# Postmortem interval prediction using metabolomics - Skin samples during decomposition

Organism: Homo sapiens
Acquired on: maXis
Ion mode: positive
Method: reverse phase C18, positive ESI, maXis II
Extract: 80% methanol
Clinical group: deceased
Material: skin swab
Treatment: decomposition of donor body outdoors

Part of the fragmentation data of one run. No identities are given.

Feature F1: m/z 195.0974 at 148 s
[121.019/8; 125.967/6; 135.087/9; 135.115/11; 136.082/10; 148.088/10; 149.088/9; 149.104/12; 152.963/8; 158.088/3; 163.064/4; 177.143/5; 178.015/5; 178.085/16; 179.113/11; 190.980/7; 195.095/100]

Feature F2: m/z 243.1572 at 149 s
[95.048/22; 99.041/27; 101.062/33; 109.070/17; 127.069/23; 127.113/13; 137.091/19; 137.139/13; 139.077/13; 141.084/13; 143.106/98; 145.036/14; 149.102/21; 150.103/13; 153.081/15; 156.106/12; 167.103/37; 170.134/15; 179.133/13; 185.057/15; 187.120/14; 189.110/24; 189.132/13; 190.130/19; 207.095/22; 207.134/94; 208.127/21; 208.151/13; 214.131/17; 223.138/13; 224.152/13; 225.117/23; 225.151/100; 233.137/14; 236.103/12; 237.123/12]

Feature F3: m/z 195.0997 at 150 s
[106.074/11; 120.082/25; 131.081/7; 135.090/7; 135.105/6; 136.078/11; 137.098/8; 148.044/2; 148.073/5; 149.086/12; 149.105/14; 150.048/10; 163.029/4; 166.092/11; 170.970/10; 176.063/8; 177.098/8; 177.122/13; 178.115/10; 179.082/12; 190.989/8; 195.100/100]

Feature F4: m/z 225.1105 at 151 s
[95.048/9; 99.043/21; 109.064/16; 109.108/8; 119.081/8; 137.130/11; 141.081/11; 143.081/9; 143.111/22; 149.069/10; 149.094/7; 161.098/9; 161.134/13; 163.114/10; 165.077/12; 165.137/9; 166.090/10; 167.098/14; 178.107/9; 179.113/9; 179.137/16; 183.136/8; 191.095/8; 193.044/10; 196.098/8; 196.125/10; 199.179/8; 207.101/16; 207.139/22; 208.109/10; 208.146/10; 209.124/8; 209.153/11; 214.151/7; 223.087/9; 225.110/100]

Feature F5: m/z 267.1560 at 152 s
[86.091/5; 91.053/4; 95.086/4; 98.107/4; 100.075/4; 125.099/4; 131.069/5; 165.057/5; 165.079/5; 166.029/4; 167.045/5; 168.139/4; 169.079/8; 174.025/4; 179.000/5; 183.102/6; 185.086/4; 192.100/4; 209.129/4; 211.105/5; 219.062/4; 222.046/4; 223.239/4; 227.043/4; 227.078/4; 231.137/5; 236.180/4; 237.058/4; 240.183/6; 245.007/5; 249.121/6; 249.149/4; 251.125/6; 265.116/4; 265.143/8; 267.153/100]

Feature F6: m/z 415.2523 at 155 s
[113.072/13; 133.063/15; 133.085/100; 165.077/9; 177.110/43; 198.127/16; 203.144/14; 205.023/9; 213.981/11; 221.139/17; 223.097/12; 227.099/10; 231.048/10; 233.072/44; 233.112/12; 239.165/11; 245.156/16; 246.144/10; 255.145/9; 259.075/9; 263.102/9; 265.088/20; 265.145/9; 283.163/18; 297.171/9; 300.135/10; 300.191/14; 301.029/12; 327.207/22; 329.121/12; 345.107/11; 369.282/9; 396.218/18; 413.118/9; 413.183/40; 413.218/68]

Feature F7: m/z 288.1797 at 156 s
[85.105/14; 110.072/12; 111.027/13; 115.079/10; 116.109/17; 144.087/12; 161.100/12; 174.068/52; 176.111/11; 177.092/10; 191.115/11; 193.161/13; 208.173/11; 209.093/16; 209.119/10; 212.148/11; 213.119/13; 214.120/12; 215.100/13; 228.171/11; 230.118/13; 236.173/20; 242.168/32; 243.129/24; 247.127/15; 252.120/12; 253.115/10; 254.163/14; 265.134/12; 269.082/12; 270.134/16; 270.196/19; 272.102/11; 272.189/14; 286.206/13; 288.177/100]

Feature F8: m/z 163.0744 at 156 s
[104.058/7; 105.037/19; 105.069/8; 106.040/6; 122.081/5; 149.002/5; 153.984/5; 163.073/100]

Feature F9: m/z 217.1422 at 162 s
[101.049/76; 113.044/58; 115.071/100; 132.104/42; 140.137/24; 141.073/71; 143.109/36; 155.095/55; 163.110/29; 175.078/27; 178.998/92; 181.089/55; 181.110/51; 181.127/70; 182.119/47; 197.105/40; 198.123/61; 198.177/73; 199.139/35; 201.068/52; 201.102/46; 207.093/84]

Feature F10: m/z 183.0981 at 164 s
[95.087/2; 105.027/3; 122.109/2; 123.062/2; 136.060/2; 137.100/4; 154.091/4; 155.031/2; 155.081/2; 155.116/2; 164.060/4; 165.092/5; 166.104/5; 167.077/2; 167.107/11; 167.142/2; 171.035/1; 181.092/1; 183.098/100]

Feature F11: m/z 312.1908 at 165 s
[114.043/6; 114.068/10; 137.096/9; 141.095/13; 149.065/8; 151.031/7; 155.109/6; 159.831/7; 172.094/7; 181.039/12; 184.134/6; 199.020/6; 199.095/6; 203.095/6; 211.136/13; 217.106/7; 222.133/6; 225.092/6; 237.069/6; 238.122/7; 247.099/6; 251.117/10; 251.143/7; 253.153/7; 262.156/16; 265.134/10; 277.153/12; 280.114/23; 280.163/84; 281.171/14; 293.128/14; 293.158/17; 294.172/15; 295.078/11; 296.222/7; 312.191/100]

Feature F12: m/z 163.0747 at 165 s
[98.095/10; 105.032/35; 163.072/100]

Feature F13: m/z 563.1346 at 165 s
[186.114/6; 211.147/6; 239.043/6; 247.086/7; 249.107/16; 251.130/8; 264.054/9; 265.107/11; 265.132/10; 267.163/7; 282.126/6; 293.137/8; 306.131/6; 307.109/8; 307.152/9; 321.131/14; 321.165/12; 323.148/19; 325.231/6; 337.099/44; 337.156/6; 337.178/6; 349.156/8; 353.156/7; 353.206/8; 355.176/7; 356.095/8; 365.057/13; 365.088/22; 365.131/20; 406.161/7; 433.257/6; 434.120/12; 504.328/7; 560.172/7; 563.134/100]

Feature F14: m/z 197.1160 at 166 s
[91.054/16; 91.953/2; 109.031/11; 109.062/26; 111.075/10; 125.966/12; 134.840/5; 137.070/9; 141.033/7; 151.109/7; 155.079/13; 163.112/7; 169.092/9; 179.007/9; 179.109/40; 179.918/3; 181.085/29; 182.039/6; 197.114/100]

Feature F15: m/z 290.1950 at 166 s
[95.074/11; 106.027/9; 118.087/20; 142.989/9; 143.998/9; 153.113/9; 155.103/11; 158.069/9; 159.915/9; 160.094/9; 167.072/10; 173.118/9; 174.079/13; 176.065/11; 182.156/8; 183.107/8; 190.113/16; 193.135/9; 210.091/9; 214.129/10; 227.183/9; 229.107/9; 233.069/8; 235.085/11; 238.013/9; 244.188/19; 245.106/9; 254.164/9; 255.097/14; 264.046/8; 270.217/9; 271.143/11; 274.126/9; 283.034/9; 288.152/11; 290.195/100]

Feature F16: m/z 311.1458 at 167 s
[97.050/7; 105.070/8; 125.025/6; 133.070/7; 141.088/7; 143.114/10; 150.064/6; 157.091/8; 160.077/8; 166.086/18; 181.117/8; 186.102/7; 193.128/13; 205.113/6; 223.126/7; 229.149/7; 238.127/7; 239.141/6; 251.130/11; 255.085/8; 271.072/6; 271.133/6; 275.144/7; 275.166/6; 276.070/7; 280.152/23; 291.159/8; 293.171/18; 293.211/7; 294.141/10; 294.175/12; 295.147/7; 309.083/6; 309.137/35; 309.169/27; 311.150/100]

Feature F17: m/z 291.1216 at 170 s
[85.036/13; 105.032/15; 114.092/11; 118.080/20; 123.077/12; 124.078/14; 136.912/18; 149.012/10; 159.070/17; 169.059/12; 171.103/10; 175.078/22; 177.061/14; 177.102/14; 184.112/11; 184.157/12; 191.029/10; 201.080/11; 203.168/11; 203.989/11; 205.128/10; 206.118/10; 211.115/17; 224.103/12; 239.141/17; 242.186/12; 244.135/13; 246.142/14; 247.105/10; 250.139/16; 251.112/12; 255.169/10; 257.117/12; 273.105/11; 288.187/13; 291.118/100]

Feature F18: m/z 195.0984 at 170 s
[107.056/14; 109.107/14; 125.093/26; 135.083/18; 136.079/22; 137.061/20; 155.050/16; 160.934/5; 167.075/15; 168.092/25; 177.061/15; 179.068/45; 179.106/67; 189.042/19; 195.096/100]

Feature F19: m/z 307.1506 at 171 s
[107.049/3; 109.089/3; 109.102/3; 112.087/4; 127.040/6; 151.035/3; 163.080/3; 166.053/3; 170.066/3; 175.086/3; 176.113/3; 181.045/3; 183.119/3; 187.090/4; 188.085/3; 189.070/3; 208.144/5; 209.158/3; 223.088/4; 230.132/3; 230.157/3; 245.066/3; 253.163/4; 260.145/3; 263.143/3; 269.146/3; 272.136/3; 273.073/3; 273.150/3; 287.063/3; 289.135/4; 291.115/6; 291.186/3; 305.101/3; 305.156/7; 307.153/100]

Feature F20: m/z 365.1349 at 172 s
[99.043/2; 109.066/2; 121.057/2; 147.074/2; 153.064/2; 162.062/2; 163.089/2; 164.079/1; 167.072/5; 173.125/1; 185.088/2; 191.000/2; 192.095/2; 195.043/2; 195.070/2; 201.108/2; 223.100/2; 223.118/2; 235.079/2; 237.116/2; 241.082/2; 243.092/2; 251.120/2; 260.087/2; 274.133/2; 284.136/2; 285.215/2; 292.240/2; 300.106/2; 305.143/2; 327.951/2; 348.154/2; 363.134/2; 363.163/2; 363.284/2; 365.131/100]

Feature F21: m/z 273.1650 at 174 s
[89.061/6; 95.038/6; 105.027/4; 111.057/5; 114.041/5; 118.083/4; 128.101/4; 139.034/4; 149.095/4; 153.100/6; 157.104/5; 165.095/4; 175.096/4; 177.131/4; 185.080/4; 186.089/5; 193.167/4; 197.110/6; 201.007/4; 203.105/4; 210.149/5; 210.192/7; 220.099/4; 221.121/4; 228.207/4; 233.124/9; 235.077/5; 239.130/5; 240.906/5; 254.156/4; 255.112/10; 255.168/6; 256.053/6; 256.094/4; 271.146/5; 273.162/100]

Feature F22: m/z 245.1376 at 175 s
[90.041/30; 97.103/100; 102.088/42; 107.052/26; 121.067/20; 125.094/20; 127.081/21; 129.102/27; 130.081/81; 131.089/25; 141.099/32; 144.003/33; 155.075/24; 159.070/31; 162.125/22; 164.013/32; 172.075/62; 172.112/28; 174.106/25; 174.136/20; 189.082/40; 189.114/35; 199.063/17; 199.192/34; 200.167/23; 208.118/29; 208.143/27; 209.104/17; 209.152/19; 211.135/70; 225.141/31; 226.147/47; 227.122/86; 227.158/26; 228.136/18; 237.091/33]

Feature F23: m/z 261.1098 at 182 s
[90.038/2; 95.042/2; 99.066/3; 105.070/2; 112.059/2; 114.076/2; 114.959/3; 115.117/3; 123.082/4; 125.079/2; 127.106/3; 139.107/2; 165.133/2; 177.009/2; 179.014/3; 183.146/4; 189.108/5; 198.122/3; 207.065/4; 207.104/2; 209.118/3; 209.150/3; 210.159/2; 219.139/3; 221.117/3; 225.144/5; 225.223/3; 227.131/9; 227.169/2; 229.152/2; 242.056/3; 243.141/2; 245.068/2; 245.088/3; 245.137/12; 261.109/100]

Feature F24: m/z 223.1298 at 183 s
[107.090/8; 109.098/6; 120.055/5; 120.088/4; 137.094/6; 145.105/4; 163.048/4; 163.096/4; 163.107/5; 163.126/5; 165.120/10; 166.076/3; 176.090/4; 177.095/8; 179.110/14; 182.121/6; 184.095/5; 187.083/7; 205.107/9; 205.129/5; 207.104/13; 223.129/100]

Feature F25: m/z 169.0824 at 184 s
[91.053/24; 93.060/7; 111.045/28; 123.085/31; 133.069/20; 141.050/35; 142.115/33; 151.063/24; 151.076/22; 151.112/49; 153.052/35; 169.080/100]

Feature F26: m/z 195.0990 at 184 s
[83.079/4; 105.034/5; 119.073/5; 130.011/6; 133.098/5; 135.122/4; 137.062/5; 150.091/4; 167.107/2; 168.106/5; 172.975/3; 177.126/12; 178.083/4; 178.144/5; 195.098/100]

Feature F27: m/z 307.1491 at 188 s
[95.051/1; 107.040/1; 109.097/1; 133.098/1; 146.971/1; 155.096/1; 163.057/1; 165.047/1; 165.849/1; 174.108/2; 175.041/1; 194.083/3; 197.079/1; 209.118/1; 211.083/1; 213.108/1; 225.108/1; 227.107/1; 227.165/2; 242.116/1; 247.148/1; 251.182/1; 264.152/1; 265.072/1; 267.153/1; 274.156/1; 288.189/2; 289.126/3; 289.174/1; 290.141/2; 290.208/1; 291.114/1; 291.170/2; 305.104/1; 305.139/5; 307.150/100]

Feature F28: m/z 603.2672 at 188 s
[149.062/19; 164.061/13; 170.050/11; 181.047/32; 184.062/12; 185.075/13; 205.076/13; 225.095/14; 227.053/19; 240.158/14; 245.120/11; 245.203/11; 255.082/55; 261.104/19; 263.082/13; 263.122/20; 265.132/23; 290.108/13; 291.124/14; 295.055/11; 307.152/78; 308.161/14; 319.139/24; 323.176/19; 331.074/11; 337.107/24; 349.157/13; 365.136/100; 366.134/29; 366.184/13; 393.155/14; 395.206/26; 415.159/37; 426.175/15; 426.250/11; 601.249/14]

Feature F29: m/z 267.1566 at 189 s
[99.038/1; 123.080/2; 139.089/1; 143.093/1; 163.095/1; 167.102/2; 171.117/2; 173.097/1; 176.998/1; 177.099/1; 179.109/1; 185.115/2; 187.074/1; 189.105/1; 191.063/1; 191.108/2; 203.074/1; 207.133/2; 209.073/2; 209.116/22; 210.120/4; 221.117/2; 221.154/1; 225.106/1; 231.083/1; 231.123/2; 231.142/2; 233.150/3; 249.110/11; 249.146/15; 250.119/3; 250.152/3; 251.130/2; 251.151/1; 265.140/6; 267.156/100]

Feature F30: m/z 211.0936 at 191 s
[95.090/5; 99.038/5; 105.030/26; 106.078/5; 109.107/5; 120.083/4; 121.103/5; 125.095/5; 135.084/5; 145.102/4; 149.059/93; 150.068/4; 155.065/7; 165.012/4; 165.155/5; 167.074/6; 167.132/4; 168.178/4; 169.119/5; 175.146/7; 178.076/7; 183.022/5; 193.120/4; 193.165/10; 194.054/4; 195.101/5; 211.093/100]

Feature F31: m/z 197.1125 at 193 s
[92.054/18; 93.073/15; 105.034/20; 111.082/11; 133.111/18; 139.043/10; 140.086/17; 153.113/13; 160.992/11; 161.136/18; 170.121/15; 179.071/16; 184.118/11; 190.999/15; 193.044/13; 197.115/100]

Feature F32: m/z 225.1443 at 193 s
[93.072/10; 97.103/9; 123.112/5; 125.033/8; 125.058/7; 125.080/6; 131.068/5; 137.095/10; 138.103/5; 139.067/8; 139.118/5; 143.067/6; 148.114/5; 150.125/5; 160.115/5; 161.098/5; 165.086/7; 167.059/5; 179.109/6; 181.118/7; 183.991/6; 189.092/7; 191.031/6; 191.079/5; 191.099/8; 195.123/6; 205.118/5; 206.099/5; 207.096/5; 207.127/17; 207.144/23; 208.130/6; 209.019/9; 209.120/11; 209.151/8; 225.143/100]

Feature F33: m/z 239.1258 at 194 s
[95.084/18; 105.013/11; 105.031/14; 108.055/15; 117.079/10; 117.096/15; 119.079/11; 121.094/12; 125.093/9; 138.129/9; 141.090/11; 155.096/11; 157.109/7; 161.082/11; 163.077/100; 164.059/14; 164.085/20; 165.093/9; 177.080/9; 179.079/7; 187.136/11; 193.114/9; 201.020/10; 203.100/14; 208.053/11; 216.062/7; 220.007/5; 221.072/16; 221.105/30; 221.149/16; 221.219/5; 223.145/6; 234.209/7; 239.123/95]

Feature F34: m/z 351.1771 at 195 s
[122.104/3; 126.096/3; 133.100/2; 137.058/2; 167.072/4; 168.064/2; 169.088/4; 171.118/2; 177.038/3; 178.068/3; 187.112/3; 193.084/3; 197.048/3; 213.087/2; 215.005/3; 226.075/2; 235.099/5; 237.110/3; 249.058/3; 250.157/2; 263.125/3; 277.215/2; 285.055/3; 287.075/3; 292.041/3; 299.160/2; 303.129/2; 307.154/3; 313.169/2; 315.116/3; 321.086/3; 333.164/8; 333.197/5; 334.134/3; 349.192/21; 351.179/100]

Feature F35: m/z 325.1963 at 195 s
[99.078/5; 105.022/8; 105.033/9; 137.034/5; 139.920/5; 141.097/5; 143.093/5; 153.098/7; 177.131/6; 178.999/5; 181.046/7; 182.037/5; 183.099/8; 189.075/6; 189.094/5; 189.120/5; 191.083/6; 197.010/11; 215.022/5; 247.082/6; 265.147/9; 266.133/6; 267.035/6; 283.032/6; 289.172/5; 291.148/6; 291.194/6; 305.131/5; 307.134/6; 307.156/5; 307.187/9; 309.173/7; 309.208/10; 323.137/6; 323.175/10; 325.192/100]

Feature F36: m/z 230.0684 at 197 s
[100.991/11; 104.973/6; 104.999/7; 105.032/100; 106.038/14; 109.092/6; 119.004/6; 133.994/6; 137.064/6; 145.010/9; 149.058/63; 150.040/12; 150.063/70; 160.995/11; 163.025/12; 178.961/6; 178.999/28; 180.004/8; 181.034/17; 182.994/6; 193.122/6; 196.986/9; 197.013/43; 199.131/6; 207.054/35; 211.101/13; 211.139/11; 212.052/6; 212.098/17; 212.163/6; 213.095/9; 214.085/7; 215.021/71; 220.031/7; 225.077/6; 230.068/77]

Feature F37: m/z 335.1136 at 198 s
[105.033/23; 160.993/9; 163.030/6; 178.999/5; 197.011/13; 207.055/8; 215.025/5; 225.064/7; 230.068/100; 249.032/7; 267.053/28; 268.062/4; 285.057/26]

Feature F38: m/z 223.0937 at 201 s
[99.045/2; 105.030/4; 106.982/4; 110.139/1; 116.987/3; 120.082/2; 123.075/3; 134.053/3; 137.090/2; 160.081/2; 161.097/2; 161.132/2; 162.091/5; 164.084/3; 165.054/2; 165.084/3; 167.107/2; 175.075/2; 177.116/2; 181.125/2; 183.010/2; 183.061/2; 183.098/2; 189.134/4; 190.125/2; 191.089/1; 203.029/2; 203.064/2; 205.039/2; 205.122/5; 205.169/3; 206.121/2; 207.088/1; 207.123/3; 207.155/3; 223.093/100]

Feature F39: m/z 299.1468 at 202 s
[101.053/14; 104.073/16; 107.073/15; 133.072/16; 133.084/13; 139.092/14; 143.108/20; 161.099/17; 163.019/13; 167.107/15; 175.102/13; 180.100/16; 207.133/18; 217.141/13; 221.134/19; 223.119/24; 227.146/18; 233.126/27; 237.116/20; 243.086/15; 245.045/13; 248.086/15; 252.064/13; 253.244/14; 263.129/19; 265.153/14; 267.049/12; 279.119/16; 279.157/24; 279.195/13; 281.175/13; 283.148/43; 283.188/13; 297.114/27; 297.168/16; 299.144/100]

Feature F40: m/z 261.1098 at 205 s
[95.084/4; 97.098/3; 105.034/3; 114.129/3; 120.082/4; 135.111/3; 143.102/6; 144.983/2; 161.116/3; 169.094/3; 170.098/3; 171.105/3; 181.024/3; 181.129/4; 183.137/3; 188.134/4; 189.167/3; 191.062/3; 213.078/3; 216.130/4; 217.124/3; 217.853/4; 219.119/3; 221.064/4; 225.119/4; 225.135/3; 233.159/4; 239.121/3; 242.114/3; 242.178/5; 242.210/3; 243.114/2; 243.131/3; 243.159/4; 245.153/2; 261.107/100]
